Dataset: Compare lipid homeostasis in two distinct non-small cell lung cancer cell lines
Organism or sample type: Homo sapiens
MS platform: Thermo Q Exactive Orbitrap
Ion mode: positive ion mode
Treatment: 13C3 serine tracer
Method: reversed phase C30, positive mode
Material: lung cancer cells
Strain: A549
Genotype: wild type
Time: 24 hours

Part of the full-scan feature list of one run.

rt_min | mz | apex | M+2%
18.32 | 684.5412 | 1.9e5 | -
18.33 | 744.5897 | 3.6e5 | -
18.33 | 914.5651 | 2.5e5 | -
18.33 | 384.2742 | 2.0e5 | -
18.35 | 1494.1477 | 2.9e5 | -
18.35 | 776.5789 | 2.7e5 | -
18.35 | 888.5663 | 2.5e5 | -
18.35 | 687.6587 | 2.1e5 | -
18.36 | 1520.1637 | 7.9e5 | 37
18.36 | 794.6272 | 2.8e5 | -
18.36 | 1542.1457 | 2.3e5 | -
18.37 | 850.5538 | 5.1e5 | -
18.37 | 368.3886 | 1.9e5 | -
18.37 | 904.6931 | 1.8e5 | -
18.39 | 954.6134 | 4.8e5 | -
18.39 | 844.5383 | 3.4e5 | -
18.39 | 904.6141 | 2.4e5 | -
18.39 | 1012.9409 | 2.2e5 | -
18.40 | 808.5819 | 7.2e5 | -
18.40 | 613.5667 | 6.7e5 | -
18.40 | 593.5981 | 3.5e5 | -
18.40 | 867.5445 | 3.1e5 | -
18.40 | 1248.5501 | 2.8e5 | -
18.42 | 862.5732 | 7.6e5 | 95
18.42 | 625.5882 | 5.0e5 | -
18.42 | 692.5220 | 4.4e5 | 42
18.42 | 912.5644 | 3.1e5 | -
18.42 | 799.5434 | 2.8e5 | -
18.42 | 578.5212 | 2.1e5 | -
18.42 | 792.7381 | 2.1e5 | -
18.43 | 758.4878 | 5.9e5 | -
18.43 | 659.6280 | 5.7e5 | -
18.43 | 630.5928 | 4.0e5 | -
18.43 | 845.5413 | 2.1e5 | -
18.43 | 838.4912 | 2.0e5 | -
18.43 | 820.6405 | 2.0e5 | -
18.43 | 711.6397 | 1.9e5 | -
18.44 | 1221.3472 | 6.7e5 | 82
18.44 | 740.5205 | 5.0e5 | 30
18.44 | 906.6338 | 3.7e5 | -
18.44 | 840.5267 | 2.8e5 | -
18.44 | 596.3112 | 1.9e5 | -
18.44 | 801.7262 | 1.7e5 | -
18.46 | 1220.3462 | 5.2e5 | -
18.46 | 1248.3756 | 3.0e5 | -
18.46 | 1013.9422 | 2.4e5 | -
18.46 | 361.2731 | 1.7e5 | -
18.47 | 721.5488 | 8.4e5 | -
18.47 | 766.5350 | 7.0e5 | -
18.47 | 608.5246 | 5.4e5 | -
18.47 | 577.5176 | 2.8e5 | -
18.47 | 907.6842 | 2.1e5 | -
18.47 | 889.5871 | 2.0e5 | -
18.49 | 997.8916 | 8.8e5 | -
18.49 | 739.5735 | 4.0e5 | -
18.49 | 887.5881 | 3.5e5 | -
18.49 | 796.7121 | 3.0e5 | -
18.49 | 603.5348 | 2.3e5 | -
18.49 | 851.6212 | 2.1e5 | -
18.49 | 788.5163 | 2.1e5 | -
18.50 | 897.6548 | 2.1e5 | -
18.51 | 480.3084 | 7.9e5 | -
18.51 | 489.3936 | 2.6e5 | -
18.51 | 609.5286 | 2.2e5 | -
18.53 | 792.5411 | 4.1e5 | -
18.53 | 790.5353 | 3.9e5 | -
18.53 | 799.7391 | 2.2e5 | -
18.53 | 339.2890 | 1.8e5 | -
18.54 | 794.5440 | 8.4e5 | -
18.54 | 1380.1892 | 6.6e5 | -
18.54 | 542.5422 | 4.9e5 | -
18.54 | 914.5650 | 2.7e5 | -
18.54 | 541.5388 | 2.2e5 | -
18.54 | 733.5567 | 2.1e5 | -
18.56 | 727.6715 | 3.0e5 | -
18.56 | 540.5352 | 2.7e5 | -
18.56 | 754.7386 | 2.6e5 | -
18.56 | 1426.2476 | 2.2e5 | -
18.57 | 740.6015 | 1.9e5 | -
18.57 | 1000.8727 | 1.8e5 | -
18.59 | 711.5880 | 5.1e5 | -
18.59 | 684.6384 | 4.1e5 | -
18.60 | 749.5882 | 6.2e5 | -
18.60 | 822.5775 | 2.8e5 | -
18.60 | 666.5319 | 2.2e5 | -
18.60 | 533.4568 | 1.9e5 | -
18.62 | 868.6194 | 8.3e5 | -
18.62 | 640.5852 | 5.4e5 | -
18.62 | 816.5462 | 2.7e5 | -
18.62 | 478.2925 | 2.2e5 | -
18.62 | 619.6137 | 2.1e5 | -
18.63 | 606.4681 | 1.8e5 | -
18.63 | 1021.8317 | 1.7e5 | -
18.64 | 733.6217 | 3.7e5 | -
18.64 | 606.5091 | 2.5e5 | -
18.66 | 647.5586 | 4.6e5 | -
18.66 | 607.5659 | 3.1e5 | -
18.66 | 735.6317 | 3.0e5 | -
18.66 | 607.5130 | 2.0e5 | -
18.67 | 869.6218 | 4.5e5 | -
